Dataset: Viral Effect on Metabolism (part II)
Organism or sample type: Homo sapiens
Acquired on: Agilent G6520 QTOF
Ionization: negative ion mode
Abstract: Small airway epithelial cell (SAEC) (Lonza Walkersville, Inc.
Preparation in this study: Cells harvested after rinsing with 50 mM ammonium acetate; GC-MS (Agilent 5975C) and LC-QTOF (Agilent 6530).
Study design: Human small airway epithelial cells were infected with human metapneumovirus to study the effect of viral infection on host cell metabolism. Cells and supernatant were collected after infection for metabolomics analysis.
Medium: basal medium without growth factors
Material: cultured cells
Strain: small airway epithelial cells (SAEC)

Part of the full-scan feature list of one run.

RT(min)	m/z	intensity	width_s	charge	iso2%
20.10	436.282	1.4e3	90	-	-
20.10	538.323	1.1e3	9	-	-
20.10	485.260	1.1e3	44	-	-
20.12	426.021	2.1e3	11	-	-
20.12	478.316	1.2e3	9	-	-
20.15	448.269	2.1e3	72	-	-
20.15	253.217	1.2e3	88	-	-
20.17	255.020	1.4e3	71	-	-
20.18	445.282	1.3e3	16	-	-
20.18	168.963	1.1e3	8	-	-
20.20	205.054	2.0e3	295	-	-
20.20	225.076	1.3e3	14	-	-
20.20	241.218	1.3e3	89	-	-
20.22	419.270	1.7e3	6	-	-
20.22	184.987	1.5e3	14	-	-
20.22	351.095	1.5e3	75	-	-
20.22	274.053	1.3e3	43	-	-
20.22	134.974	1.3e3	38	-	-
20.23	638.029	1.3e3	52	-	-
20.23	270.881	1.3e3	34	-	-
20.27	356.994	1.2e3	63	-	-
20.27	389.266	1.2e3	79	-	-
20.28	339.020	1.5e3	10	-	-
20.30	592.331	1.4e3	78	-	-
20.32	423.277	2.3e3	71	-	-
20.32	330.996	1.8e3	20	-	-
20.32	419.276	1.7e3	5	-	-
20.33	511.285	1.5e3	10	-	-
20.33	259.226	1.1e3	70	-	-
20.35	98.953	1.2e3	71	-	-
20.37	460.307	1.4e3	43	-	-
20.37	337.236	1.2e3	13	-	-
20.38	365.230	2.3e3	26	-	-
20.40	445.289	1.6e3	11	-	-
20.40	477.328	1.6e3	21	-	-
20.40	291.102	1.6e3	118	-	-
20.42	489.284	2.4e3	41	-	-
20.42	446.274	1.2e3	26	-	-
20.43	287.224	1.6e3	15	-	-
20.43	220.066	1.5e3	68	-	-
20.43	274.884	1.3e3	6	-	-
20.45	375.183	1.5e3	7	-	-
20.45	337.898	1.3e3	63	-	-
20.45	511.298	1.1e3	15	-	-
20.47	462.286	1.2e3	31	-	-
20.48	418.252	1.9e3	20	-	-
20.50	339.023	1.7e3	16	-	-
20.50	419.271	1.6e3	8	-	-
20.50	291.099	1.3e3	9	-	-
20.50	420.259	1.1e3	43	-	-
20.52	262.074	1.2e3	74	-	-
20.53	132.998	2.0e3	31	-	-
20.57	565.321	1.4e3	63	-	-
20.58	180.997	1.2e3	18	-	-
20.58	235.110	1.1e3	73	-	-
20.62	565.935	1.2e3	12	-	-
20.63	196.904	1.4e3	13	-	-
20.63	359.200	1.3e3	66	-	-
20.63	1062.019	1.1e3	674	-	-
20.65	334.144	1.3e3	47	-	-
20.65	490.305	1.2e3	28	-	-
20.65	638.030	1.2e3	52	-	-
20.67	339.026	1.5e3	9	-	-
20.67	199.170	1.1e3	59	-	-
20.68	414.252	1.4e3	46	-	-
20.68	365.112	1.2e3	12	-	-
20.70	286.101	1.3e3	40	-	-
20.70	134.973	1.3e3	48	-	-
20.70	370.868	1.2e3	85	-	-
20.72	287.219	1.5e3	11	-	-
20.73	325.020	2.3e3	150	-	-
20.75	248.972	2.2e3	31	-	-
20.78	419.273	1.6e3	15	-	-
20.78	287.224	1.4e3	15	-	-
20.78	460.312	1.2e3	12	-	-
20.80	339.028	1.4e3	7	-	-
20.80	286.912	1.3e3	46	-	-
20.80	446.268	1.3e3	24	-	-
20.82	227.202	1.7e3	74	-	-
20.82	350.998	1.3e3	16	-	-
20.85	263.038	1.7e3	22	-	-
20.85	195.036	1.5e3	29	-	-
20.85	155.061	1.3e3	174	-	-
20.85	287.047	1.2e3	34	-	-
20.87	489.284	2.0e3	38	-	-
20.88	271.080	2.0e3	77	-	-
20.88	274.054	1.3e3	51	-	-
20.88	446.276	1.2e3	6	-	-
20.88	287.043	1.1e3	7	-	-
20.90	339.032	1.4e3	9	-	-
20.90	114.927	1.3e3	158	-	-
20.92	132.936	2.4e3	193	-	-
20.92	214.914	1.8e3	115	-	-
20.92	167.026	1.5e3	62	-	-
20.93	137.937	1.9e3	104	-	-
20.93	297.202	1.5e3	25	-	-
20.93	356.997	1.4e3	18	-	-
20.93	445.285	1.2e3	21	-	-
20.93	130.993	1.1e3	21	-	-
20.95	448.268	1.8e3	27	-	-
20.95	419.270	1.5e3	34	-	-
20.95	327.014	1.2e3	94	-	-
20.95	211.063	1.1e3	91	-	-
20.97	418.254	1.5e3	41	-	-
20.97	462.287	1.3e3	16	-	-
20.97	375.185	1.2e3	10	-	-
20.98	338.896	1.7e3	76	-	-
20.98	286.101	1.4e3	20	-	-
21.00	263.039	1.7e3	27	-	-
21.03	474.282	1.1e3	15	-	-
21.05	192.070	1.6e3	80	-	-
21.05	287.221	1.6e3	27	-	-
21.07	365.227	2.2e3	6	-	-
21.07	171.139	1.9e3	104	-	-
21.08	307.010	1.5e3	19	-	-
21.08	445.290	1.5e3	11	-	-
21.08	270.936	1.1e3	46	-	-
21.10	463.287	2.2e3	8	-	-
21.10	396.864	2.2e3	78	-	-
21.10	176.932	1.5e3	63	-	-
21.10	180.995	1.2e3	44	-	-
21.12	325.021	2.3e3	34	1	-
21.12	178.984	1.5e3	87	-	-
21.12	337.234	1.2e3	20	-	-
21.12	307.014	1.1e3	20	-	-
21.13	94.981	1.1e3	160	-	-
21.15	337.898	2.0e3	56	-	-
21.17	192.904	2.0e3	24	-	-
21.18	365.232	1.7e3	5	-	-
21.18	415.278	1.1e3	35	-	-
21.22	132.998	1.9e3	44	-	-
21.23	257.926	1.7e3	68	-	-
21.25	365.229	2.2e3	12	-	-
21.27	335.902	2.3e3	68	-	-
21.27	955.974	1.5e3	207	-	-
21.27	389.269	1.3e3	12	-	-
21.27	404.230	1.2e3	19	-	-
21.28	463.292	2.1e3	19	-	-
21.28	274.881	1.5e3	67	-	-
21.28	445.282	1.3e3	9	-	-
21.28	294.892	1.3e3	10	-	-
21.28	261.128	1.2e3	13	-	-
21.28	566.315	1.1e3	53	-	-
21.30	583.344	1.7e3	21	-	-
21.30	294.890	1.5e3	52	-	-
21.30	370.867	1.4e3	24	-	-
21.30	625.399	1.2e3	9	-	-
21.32	356.993	1.6e3	52	-	-
21.33	474.841	1.2e3	56	-	-
21.35	477.329	1.6e3	14	-	-
21.35	168.964	1.5e3	66	-	-
21.35	259.921	1.3e3	81	-	-
21.35	286.099	1.3e3	12	-	-
21.37	352.857	1.7e3	113	-	-
21.37	255.019	1.4e3	7	-	-
21.37	968.000	1.3e3	90	-	-
21.38	176.931	1.7e3	11	-	-
21.40	293.890	1.6e3	56	-	-
21.40	196.905	1.5e3	25	-	-
21.40	208.935	1.4e3	38	-	-
21.40	297.202	1.4e3	17	-	-
21.40	499.947	1.3e3	5	-	-
21.45	608.415	1.7e3	6	-	-
21.45	297.217	1.4e3	6	-	-
21.47	214.929	1.8e3	4	-	-
21.47	357.012	1.7e3	5	1	-
21.47	391.271	1.7e3	6	-	-
21.47	291.116	1.5e3	5	-	-
21.47	171.149	1.2e3	5	-	-
21.47	220.078	1.2e3	6	-	-
21.47	406.268	1.1e3	6	-	-
21.48	132.945	2.4e3	6	-	-
21.48	463.315	2.4e3	6	-	-
21.48	364.257	2.4e3	4	-	-
21.48	442.038	2.3e3	6	-	-
21.48	331.014	2.2e3	6	-	-
21.48	609.383	2.0e3	6	-	-
21.48	138.947	1.9e3	6	-	-
21.48	232.191	1.8e3	6	-	-
21.48	351.113	1.6e3	6	-	-
21.48	475.326	1.6e3	6	-	-
21.48	294.905	1.5e3	6	-	-
21.48	477.350	1.4e3	5	-	-
21.48	592.361	1.3e3	6	-	-
21.48	327.031	1.2e3	6	-	-
21.48	370.888	1.2e3	6	-	-
21.50	396.886	2.3e3	6	-	-
21.50	274.897	2.0e3	6	-	-
21.50	293.906	1.9e3	5	-	-
21.50	265.163	1.8e3	6	-	-
21.50	286.927	1.6e3	6	-	-
21.50	176.941	1.6e3	6	-	-
21.50	624.434	1.3e3	5	-	-
21.50	365.126	1.2e3	6	-	-
21.52	137.945	2.0e3	5	-	-
21.52	202.066	1.9e3	6	-	-
21.52	418.271	1.6e3	5	-	-
21.52	205.066	1.5e3	6	-	-
21.52	414.271	1.1e3	5	-	-
21.57	291.214	1.3e3	82	-	-
